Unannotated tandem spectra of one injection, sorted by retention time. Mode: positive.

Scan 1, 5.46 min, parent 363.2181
       m/z  intensity
   121.068         98
   147.079        163
   148.973         92
   159.120        142
   185.137         92
   231.134         95
   266.208        122
   269.202        107
   281.191        193
   281.991         95
   286.122        116
   309.182        225
   345.192        101
   363.220        999

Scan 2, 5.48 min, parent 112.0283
       m/z  intensity
    84.016        120
    88.021         95
    93.022        113
    99.021        230
   108.015         55
   109.025        157
   112.029        999

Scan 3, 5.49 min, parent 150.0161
       m/z  intensity
    82.015        156
    88.016         78
    95.007        112
   128.017         91
   132.005        195
   132.073        117
   138.129        112
   146.993        156
   150.015        999

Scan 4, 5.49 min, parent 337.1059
       m/z  intensity
   177.015         68
   204.021         51
   205.100         62
   211.013         47
   221.985         62
   253.038         58
   263.031         47
   283.035         53
   284.952         53
   290.172         51
   292.952         55
   310.693         64
   335.168         53
   337.105        999

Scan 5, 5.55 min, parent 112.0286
       m/z  intensity
    79.000         99
    93.020         43
    99.021         62
   112.028        999

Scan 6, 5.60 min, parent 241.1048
       m/z  intensity
   118.028         95
   155.976         91
   167.024        123
   185.019        103
   197.025        127
   199.036         91
   201.054        115
   203.018        107
   204.010        131
   205.101        123
   219.018         87
   222.132        135
   223.156        135
   241.103        999

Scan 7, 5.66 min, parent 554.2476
       m/z  intensity
   305.697         29
   500.211         97
   501.221         35
   517.935         19
   518.226         78
   519.238         73
   530.262         22
   536.241         80
   537.243         73
   538.285         37
   539.256         19
   540.293         21
   542.674         21
   554.246        999

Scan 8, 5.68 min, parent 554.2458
       m/z  intensity
   188.007         44
   337.098         27
   416.061         26
   419.076         29
   424.123         30
   453.883         26
   500.218         74
   501.212         44
   518.223         71
   534.317         27
   536.235        133
   537.232         55
   538.274         38
   554.245        999

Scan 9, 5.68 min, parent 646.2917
       m/z  intensity
   481.814         48
   500.215        131
   519.214         55
   536.243        219
   537.238         43
   554.165         75
   554.244        999
   555.254        369
   556.256        116
   562.239         44
   563.239         55
   568.399         47
   572.257         90
   574.255         42

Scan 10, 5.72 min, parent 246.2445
       m/z  intensity
   130.999         59
   147.992         92
   149.014         61
   154.131         82
   184.944         51
   189.008         51
   198.988         74
   204.134         64
   209.090         49
   210.085         72
   224.004         54
   228.228         77
   236.995         61
   246.246        999

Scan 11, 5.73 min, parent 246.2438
       m/z  intensity
    85.103         40
   173.998         71
   201.995        182
   203.076         84
   211.051         95
   213.084         81
   217.002         88
   228.234         61
   231.033         98
   246.245        999

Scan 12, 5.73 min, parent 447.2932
       m/z  intensity
   201.015         28
   203.982         26
   273.962         31
   277.017         25
   281.119         31
   298.944         28
   300.263         26
   311.056         30
   353.076         25
   353.982         26
   357.102         28
   393.002         33
   445.230         33
   447.293        999

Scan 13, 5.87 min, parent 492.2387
       m/z  intensity
   130.035        408
   144.017        283
   148.043        525
   216.038        266
   260.165        308
   298.979        283
   333.130        275
   340.089        283
   347.678        266
   360.740        300
   363.195        999
   409.035        333
   439.256        275
   448.194        283

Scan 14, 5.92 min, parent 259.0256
       m/z  intensity
   131.002         50
   149.011        121
   166.980        222
   167.023        133
   182.966         48
   184.990        395
   186.989         50
   202.998        307
   223.050        999
   237.032         43
   241.061         44
   259.024        447

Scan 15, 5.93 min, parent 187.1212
       m/z  intensity
   127.091        148
   155.111        127
   163.083         36
   163.928         56
   163.962         59
   173.109        122
   181.016         50
   181.126        110
   183.014         44
   187.122        999

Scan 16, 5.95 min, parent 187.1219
       m/z  intensity
    81.064         90
   127.089         73
   136.019         97
   163.100         87
   163.120        118
   163.942         80
   164.059        118
   165.103         69
   181.017         90
   181.125        142
   185.030         90
   187.122        999

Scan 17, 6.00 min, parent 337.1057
       m/z  intensity
   168.995         56
   184.024         72
   216.047         67
   239.979        115
   246.191         96
   247.968         83
   258.950         56
   259.014         56
   274.888         72
   290.995         61
   319.280         72
   335.149         64
   335.200         93
   337.104        999

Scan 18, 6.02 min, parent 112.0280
       m/z  intensity
    84.015        142
    88.007         95
    88.024        120
    89.026        128
    90.950         58
    93.020        222
    94.025        102
    97.026        117
    97.048         95
    99.022        277
   109.015         84
   112.028        999

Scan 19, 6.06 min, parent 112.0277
       m/z  intensity
    75.009        109
    93.020        310
    99.016        179
   112.029        999

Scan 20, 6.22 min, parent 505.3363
       m/z  intensity
   147.042         25
   256.048         25
   263.936         24
   326.931         28
   339.227         24
   347.002         29
   372.031         36
   396.063         28
   410.047         26
   411.839         24
   435.088         27
   481.017         26
   503.323         25
   505.334        999

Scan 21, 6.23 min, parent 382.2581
       m/z  intensity
    85.029         69
   161.135         62
   184.078         46
   193.039         73
   204.089         50
   232.116        298
   264.954         48
   284.018         44
   296.988         48
   315.028         64
   325.969         48
   365.781         60
   366.243         44
   382.260        999

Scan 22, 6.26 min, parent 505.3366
       m/z  intensity
   115.036         71
   134.040         76
   179.046        104
   274.063         85
   291.277         66
   311.145         90
   378.954         71
   399.968         68
   411.240         85
   425.942         73
   467.286         66
   470.054         78
   479.289        128
   505.337        999

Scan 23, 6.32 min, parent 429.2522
       m/z  intensity
   158.004        126
   174.988        149
   191.116        193
   193.123        126
   208.993        126
   237.112        999
   279.969        145
   293.173        234
   347.971        156
   355.188        163
   372.935        123
   411.237        431
   412.210        156
   426.867        123

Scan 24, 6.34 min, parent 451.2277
       m/z  intensity
   121.066        146
   122.976        115
   170.942        110
   172.097        150
   183.072        146
   241.142        115
   265.165        124
   290.020        137
   307.974        119
   332.959        155
   366.158        115
   395.172        164
   449.253        164
   451.230        999

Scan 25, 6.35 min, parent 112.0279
       m/z  intensity
    84.013         95
    93.020         95
    99.019        130
   106.014        103
   112.028        999

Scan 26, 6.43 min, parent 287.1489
       m/z  intensity
    79.056        134
   103.078        124
   113.062        999
   114.065        196
   178.059        143
   199.970        124
   202.996        129
   212.012        191
   221.029        134
   223.064        167
   249.083        139
   267.036        153
   267.103        134
   273.940        167

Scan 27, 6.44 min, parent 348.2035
       m/z  intensity
   113.060        999
   114.063         75
   128.080         46
   139.018         48
   143.090         41
   167.087         43
   172.845         46
   240.994         43
   245.084         62
   256.917         51
   263.009         43
   310.940         46
   331.184         43
   348.205        144

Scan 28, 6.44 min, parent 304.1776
       m/z  intensity
   113.059        716
   134.067        212
   142.163        283
   149.018        248
   153.011        212
   200.151        999
   216.910        371
   223.026        230
   248.012        345
   266.974        230
   280.028        212
   286.148        743
   287.151        239
   297.145        221

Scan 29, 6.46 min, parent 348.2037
       m/z  intensity
   113.060        999
   115.049         64
   160.121         69
   182.855         77
   211.098         74
   221.997         74
   223.052         59
   227.062         72
   255.078         72
   259.045        135
   272.064         64
   305.204         66
   322.992         74
   331.170         64

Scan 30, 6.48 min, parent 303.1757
       m/z  intensity
    83.023         83
   121.035        101
   133.070        111
   142.160        197
   178.998         77
   186.964         80
   200.148        172
   201.148        123
   214.096         71
   220.966         74
   228.132         77
   228.993         71
   237.025        120
   303.177        999

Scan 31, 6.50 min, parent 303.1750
       m/z  intensity
   101.044        137
   112.029        115
   113.058        192
   154.154        120
   157.112        141
   166.080        120
   200.148        359
   200.168        256
   204.012        154
   220.018        120
   220.963        145
   229.064        158
   257.002        115
   303.171        999

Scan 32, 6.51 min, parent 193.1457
       m/z  intensity
    82.064        294
    83.071        999
    84.084        267
    93.020        154
   121.035        249
   128.046        127
   131.008        289
   135.044        208
   138.124        262
   157.009        145
   157.073        140
   166.081        402
   167.032        127
   189.050        136

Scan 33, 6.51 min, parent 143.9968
       m/z  intensity
    84.958         49
    97.991         73
   121.967        174
   122.018        185
   122.085         70
   125.990        101
   129.063        564
   138.020         45
   138.068        999
   140.996         94
   141.078        132

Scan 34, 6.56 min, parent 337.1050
       m/z  intensity
   131.007         54
   145.108         48
   197.134         43
   211.971         39
   217.066         38
   218.946         46
   239.044         39
   246.025         50
   263.000         55
   264.023         38
   276.170         51
   300.040         46
   335.225        104
   337.106        999

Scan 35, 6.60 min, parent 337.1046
       m/z  intensity
   145.050         95
   166.083         82
   179.084         66
   208.991         66
   230.930         71
   234.962        108
   234.999         76
   246.934         87
   285.962         87
   289.997         71
   306.984         69
   311.036         66
   316.026        129
   337.107        999

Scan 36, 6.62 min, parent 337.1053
       m/z  intensity
   119.010         71
   131.006         66
   173.979         71
   211.104         92
   212.959         87
   263.061         68
   290.214         66
   299.002         83
   310.065         64
   313.031         78
   323.075         78
   326.691         78
   335.201        151
   337.106        999

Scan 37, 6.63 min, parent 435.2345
       m/z  intensity
   120.080        103
   262.068        103
   282.963         88
   300.053        107
   306.949         96
   310.998         92
   328.986        118
   336.142        118
   368.991         96
   387.105        125
   404.246        114
   410.883        111
   417.347        170
   435.233        999

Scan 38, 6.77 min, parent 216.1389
       m/z  intensity
    84.961         81
    88.954         50
   149.012        106
   166.030         87
   171.087         53
   177.006         59
   187.092        109
   188.149         62
   191.969         56
   192.996         56
   193.948         50
   200.137         62
   211.073         94
   216.136        999

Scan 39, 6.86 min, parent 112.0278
       m/z  intensity
    84.017         87
    88.025        132
    93.021        232
    93.050         45
   106.017        168
   112.028        999

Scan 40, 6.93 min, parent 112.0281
       m/z  intensity
    92.975         80
    93.020         70
    97.023        105
    98.009        105
   100.005        115
   112.028        999

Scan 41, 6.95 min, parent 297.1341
       m/z  intensity
    99.045         70
   133.065        999
   147.064        123
   154.045         91
   171.966         78
   194.009         75
   201.002         65
   210.048        118
   213.995         86
   251.164         93
   260.093        103
   265.123         65
   285.156         75
   297.137        239

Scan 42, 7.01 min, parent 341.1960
       m/z  intensity
   101.058        124
   107.049        225
   147.078         70
   149.059        291
   163.114        812
   164.114        117
   205.128         65
   267.122        999
   268.128        266
   285.135        877
   286.137        112
   297.957         60
   323.185        417
   324.189        160

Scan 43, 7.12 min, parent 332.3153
       m/z  intensity
    95.078         24
   124.054         26
   149.059         41
   204.990         26
   218.134         24
   233.202         25
   270.215         45
   270.281        204
   271.284         47
   287.078         28
   288.296         26
   297.253         38
   314.305         78
   332.314        999

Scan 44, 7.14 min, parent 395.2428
       m/z  intensity
   175.986         43
   188.083        100
   203.107        113
   259.171        999
   260.171        115
   262.167         42
   307.015         47
   323.188         69
   361.019         50
   386.738         46

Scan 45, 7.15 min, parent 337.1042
       m/z  intensity
   113.099         67
   116.987         64
   182.031         52
   218.803         57
   225.104         57
   226.164        114
   228.993         64
   261.139         55
   291.007         81
   296.856         69
   300.077         59
   301.223         59
   313.002         76
   337.104        999

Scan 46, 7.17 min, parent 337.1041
       m/z  intensity
    81.062        109
    82.025         86
   145.047         93
   147.082        102
   167.026         77
   189.131         73
   196.198         99
   200.126         73
   203.179         67
   255.972         73
   269.070        109
   270.985         96
   335.228        118
   337.103        999

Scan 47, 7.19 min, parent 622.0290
       m/z  intensity
   245.943         44
   282.283         55
   331.945         55
   396.315         79
   408.314         78
   426.320        116
   444.332         43
   445.330         49
   475.994         85
   540.006         86
   588.386         92
   589.385         72
   606.376        121
   622.031        999

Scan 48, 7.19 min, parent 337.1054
       m/z  intensity
    85.103        115
    99.080        105
   112.030        122
   133.102        102
   151.098         91
   186.139         71
   230.109         91
   242.945         81
   252.870         71
   256.959        105
   273.226         78
   290.983        102
   309.090         78
   337.104        999

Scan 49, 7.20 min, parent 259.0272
       m/z  intensity
   131.001        412
   132.997        155
   146.997        165
   149.009        286
   163.033        155
   167.022        296
   184.992        437
   202.971        145
   202.997        170
   218.928        121
   220.912        126
   223.051        999
   237.217        150
   259.025        189

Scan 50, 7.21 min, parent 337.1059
       m/z  intensity
   119.090        116
   139.042        157
   149.013        152
   195.018        107
   226.088        125
   234.966        112
   239.058        121
   259.155        152
   269.063         99
   275.128        152
   292.993        130
   305.044        116
   322.948        107
   337.106        999

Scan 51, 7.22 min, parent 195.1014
       m/z  intensity
   123.002        131
   123.077        103
   134.942        150
   135.044        291
   136.051        113
   149.057        122
   153.051        117
   164.027        145
   167.013        113
   167.067        431
   170.936         98
   184.987        183
   185.015        103
   195.105        999

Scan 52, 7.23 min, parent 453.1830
       m/z  intensity
   125.064         62
   137.118         74
   166.063         55
   205.037         55
   222.959         67
   236.966         62
   257.244         62
   270.012         72
   301.171         55
   362.212         58
   424.701         69
   430.161         58
   441.030         69
   453.180        999

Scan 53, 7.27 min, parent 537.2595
       m/z  intensity
   119.086        832
   120.087        195
   123.055        999
   124.058         44
   126.057         47
   129.055         43
   135.082        160
   281.142        184
   415.213        687
   416.215        160
   437.191         91

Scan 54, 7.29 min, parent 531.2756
       m/z  intensity
   118.087         46
   119.085        999
   120.088         99
   133.065        112
   263.127        157
   397.201         69
   531.275        250

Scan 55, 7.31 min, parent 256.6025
       m/z  intensity
   132.111        197
   135.081        999
   144.052        161
   161.101        184
   169.050        251
   178.061        188
   207.010        152
   225.019        233
   235.071        179
   236.089        475
   237.188        220
   244.082        215
   245.093        609
   254.095        515

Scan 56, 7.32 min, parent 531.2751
       m/z  intensity
   118.086         50
   119.085        999
   120.089        137
   133.065        140
   135.080         66
   263.129        161
   397.199         56
   411.181         43
   437.194         83
   531.272        245

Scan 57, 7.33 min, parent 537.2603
       m/z  intensity
   119.085        948
   120.089        101
   123.055        999
   124.058         92
   133.064         42
   135.079        244
   147.064         53
   281.140        127
   415.213        832
   416.217        186

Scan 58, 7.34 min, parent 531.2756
       m/z  intensity
   118.085        140
   119.085        999
   120.089        140
   129.055         48
   133.065        236
   135.077         54
   263.126        232
   307.122        101
   397.205        118
   411.182         50
   415.204         47
   437.193        261
   438.196         76
   531.275        263

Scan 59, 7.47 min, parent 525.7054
       m/z  intensity
   136.930         80
   239.995        108
   289.966         88
   350.142         94
   367.196         98
   435.676         86
   470.011         82
   503.191        302
   508.189        106
   516.704        172
   517.204        143
   521.197        245
   522.194         90
   525.704        999

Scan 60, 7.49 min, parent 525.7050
       m/z  intensity
    93.073        204
   145.049        123
   162.049        130
   169.104        114
   170.078        148
   306.004        151
   308.106        123
   367.194        302
   414.047        126
   444.677        136
   503.177        222
   507.672        173
   516.701        188
   525.703        999

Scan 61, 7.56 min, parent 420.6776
       m/z  intensity
    86.061         72
   154.938         66
   184.076         64
   188.065         62
   234.988         58
   258.009        102
   284.162         58
   291.149         64
   294.106         60
   330.709         96
   365.089         68
   411.674        223
   418.163         70
   420.678        999

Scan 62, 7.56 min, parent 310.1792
       m/z  intensity
   134.993         64
   145.072         87
   161.090         76
   165.034        102
   184.054         64
   199.069         67
   203.024         67
   222.968         70
   228.981         67
   239.046         84
   282.997         93
   295.171         82
   308.191         82
   310.180        999

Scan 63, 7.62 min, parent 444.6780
       m/z  intensity
   104.069        106
   135.116         60
   136.930         57
   188.091         67
   206.104         79
   221.984         60
   314.031         59
   350.036         59
   367.187         67
   432.112         62
   433.198         78
   435.676        216
   436.162         70
   444.676        999

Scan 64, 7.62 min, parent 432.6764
       m/z  intensity
    85.029        170
   119.083        789
   129.052        170
   135.081        380
   136.081        197
   136.931        164
   154.937        193
   166.040        177
   188.090        200
   239.995        301
   350.146        170
   415.211        947
   423.667        354
   432.682        999

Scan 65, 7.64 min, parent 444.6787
       m/z  intensity
    86.058        150
   121.091        121
   122.061        153
   146.959        118
   154.939        156
   160.036        124
   172.953        169
   294.002        137
   376.203        118
   378.972        131
   415.169        160
   435.666        131
   437.176        144
   444.677        999

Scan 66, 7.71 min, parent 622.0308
       m/z  intensity
   149.012         29
   245.939         59
   269.991         29
   285.951         30
   290.928         28
   329.953         28
   331.954         40
   353.956         33
   361.273        282
   362.277         71
   413.977         40
   535.684         36
   540.004         57
   622.028        999

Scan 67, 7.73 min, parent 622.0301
       m/z  intensity
   129.055         67
   184.079         61
   254.923         33
   269.225         40
   287.940         40
   349.965         33
   361.276        338
   362.276         48
   393.962         52
   480.720         37
   541.008         33
   558.024         33
   618.451         32
   622.027        999

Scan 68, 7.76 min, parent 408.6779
       m/z  intensity
    86.059         55
    95.086         37
   136.929        115
   172.955         62
   188.094         65
   228.980         40
   239.995         43
   257.999         39
   266.011         43
   306.004         41
   313.283         56
   399.675         61
   400.174         37
   408.678        999

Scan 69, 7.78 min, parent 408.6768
       m/z  intensity
   136.933         85
   154.942         75
   172.952         52
   188.094         92
   209.984         55
   221.989         54
   239.993         50
   246.989         55
   258.004         88
   276.147         55
   313.277         57
   314.030         87
   399.672        151
   408.678        999

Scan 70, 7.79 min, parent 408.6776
       m/z  intensity
    81.072         44
   136.929         64
   154.941        119
   172.953        101
   188.090         56
   239.991         82
   246.992         95
   258.008         42
   289.000         45
   306.007         49
   313.280         88
   350.148         40
   399.670        150
   408.677        999

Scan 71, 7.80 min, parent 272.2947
       m/z  intensity
    93.059         97
   112.987        105
   140.143         66
   169.989         82
   195.014        163
   206.065         47
   230.244         93
   232.047         62
   255.999         82
   270.275         70
   272.294        999

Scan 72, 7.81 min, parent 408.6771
       m/z  intensity
    86.058         96
   104.072         76
   154.941        123
   161.960         95
   172.953         86
   184.073         57
   314.028         80
   345.937         60
   375.677         65
   393.172         65
   399.671        222
   400.177        102
   406.273         79
   408.677        999

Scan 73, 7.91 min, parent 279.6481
       m/z  intensity
    97.965        217
   115.033        191
   124.998        165
   137.031        252
   154.953        261
   162.047        252
   174.133        200
   179.014        304
   184.072        348
   192.139        209
   237.145        209
   240.100        999
   244.137        321
   249.016        200

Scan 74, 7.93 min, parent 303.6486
       m/z  intensity
    91.055        861
    95.085        400
   107.070        437
   117.071        412
   136.935        512
   184.069        999
   191.179        449
   198.223        699
   228.990        575
   240.107        387
   246.994        362
   255.297        412
   284.296        612
   285.302        537

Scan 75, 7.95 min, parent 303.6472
       m/z  intensity
    86.094        360
    87.020        395
    88.040        790
   145.105        709
   154.945        604
   192.958        999
   198.966        639
   228.985        546
   233.072        395
   240.097        964
   242.993        395
   258.040        604
   259.117        383
   285.302        441

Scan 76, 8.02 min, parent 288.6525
       m/z  intensity
    81.071        339
   104.106        191
   126.029        201
   131.086        163
   146.975        258
   161.098        158
   162.946        315
   184.074        999
   196.930        201
   214.941        163
   216.989        163
   240.098        244
   251.120        196
   252.961        167

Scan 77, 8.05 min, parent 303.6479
       m/z  intensity
    86.095        693
    87.025        333
   104.106        999
   125.000        603
   131.001        441
   136.933        387
   145.099        351
   149.015        360
   180.957        621
   184.076        360
   218.166        378
   228.986        432
   240.098        747
   285.700        342

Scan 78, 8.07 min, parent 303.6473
       m/z  intensity
    86.097        914
    95.085        880
   104.109        525
   105.968        677
   133.105        559
   136.930        610
   143.084        559
   162.943        542
   184.074        779
   188.027        457
   228.982        999
   240.119        491
   247.106        457
   254.971        508

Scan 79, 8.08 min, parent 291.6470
       m/z  intensity
    84.080        636
    89.059        454
   104.107        999
   112.991        963
   121.026        436
   131.004        545
   133.026        690
   136.012        527
   145.064        581
   184.074        490
   231.097        545
   241.118        545
   246.988        436
   267.037        581

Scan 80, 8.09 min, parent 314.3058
       m/z  intensity
    86.059         56
   100.065         40
   142.974         45
   149.061         48
   151.005         41
   184.049         43
   237.809         53
   240.102         81
   254.285         81
   272.071         45
   276.734         44
   277.150         41
   296.297        999
   314.304        823

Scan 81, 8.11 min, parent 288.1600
       m/z  intensity
    88.037        217
   104.084        187
   118.923        457
   125.004        554
   172.956        253
   176.044        193
   184.074        620
   213.959        229
   228.986        217
   240.102        999
   268.149        518
   277.150        632
   281.859        199
   286.311        500

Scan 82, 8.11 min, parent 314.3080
       m/z  intensity
    81.073         73
    86.098         96
   136.933        111
   149.060        160
   158.043        111
   181.022         77
   184.076        357
   240.097        305
   241.095        145
   249.149         77
   286.164        113
   296.268         98
   296.299        999
   297.297        181

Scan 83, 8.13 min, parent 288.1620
       m/z  intensity
   131.006        250
   154.943        364
   172.961        250
   180.969        277
   184.073        999
   215.107        223
   222.016        236
   240.080        270
   240.100        554
   241.106        203
   245.264        209
   277.161        729
   278.161        243
   286.160        547

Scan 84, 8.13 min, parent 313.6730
       m/z  intensity
   112.988         98
   125.000        104
   149.062        214
   184.075        302
   198.960         96
   228.975         82
   240.102        320
   269.296         84
   273.737         88
   277.153        108
   295.192         82
   296.295        290
   306.121         88
   313.673        999

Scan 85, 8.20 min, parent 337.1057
       m/z  intensity
   109.105        119
   111.007         92
   153.004         85
   154.940        150
   169.010        106
   182.046        112
   190.954        160
   239.145         89
   300.026         89
   318.220        109
   326.914         95
   331.652         95
   335.138        143
   337.107        999

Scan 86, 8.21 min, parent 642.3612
       m/z  intensity
   140.072         83
   152.071        150
   170.084         90
   188.092        396
   220.038        172
   294.077         83
   339.292        806
   340.295        197
   540.307        177
   558.325        337
   606.334        170
   624.349        437
   625.352        107
   642.364        999

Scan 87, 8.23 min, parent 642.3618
       m/z  intensity
   122.059        145
   140.069        151
   152.072        108
   188.092        464
   294.073        131
   339.289        875
   340.289        185
   541.312        102
   558.315        257
   606.327        162
   607.338        130
   624.353        207
   625.360        117
   642.360        999

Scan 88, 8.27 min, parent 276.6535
       m/z  intensity
    83.083        120
   104.104        124
   112.991        120
   118.918        129
   162.946        108
   167.047        129
   176.051        124
   180.959        104
   184.074        999
   210.967        116
   216.973        104
   228.979        195
   265.004        124
   267.864        220

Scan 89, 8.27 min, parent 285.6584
       m/z  intensity
   104.108        317
   148.111        141
   149.013        150
   167.046        201
   172.952        244
   180.956        184
   184.074        999
   210.973        184
   228.976        184
   240.247        137
   241.056        154
   246.977        133
   262.741        180
   277.164        291

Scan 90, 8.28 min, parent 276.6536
       m/z  intensity
    81.071        552
    85.100        710
   104.107        657
   161.061        604
   162.946        789
   167.059        841
   172.951        894
   184.079        815
   196.180        631
   203.109        631
   228.976        999
   237.951        894
   240.102        604
   246.997        815

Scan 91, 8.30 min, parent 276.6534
       m/z  intensity
    81.068        552
    95.087        999
   111.115        329
   124.996        564
   184.078        364
   196.918        353
   196.942        364
   198.965        317
   210.967        388
   235.037        329
   236.977        364
   240.097        540
   261.237        329
   275.126        411

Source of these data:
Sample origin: Mus musculus
Mass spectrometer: Bruker impact HD (Q-TOF)
Run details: time: embryonic day 17.5; material: fetal liver
Study: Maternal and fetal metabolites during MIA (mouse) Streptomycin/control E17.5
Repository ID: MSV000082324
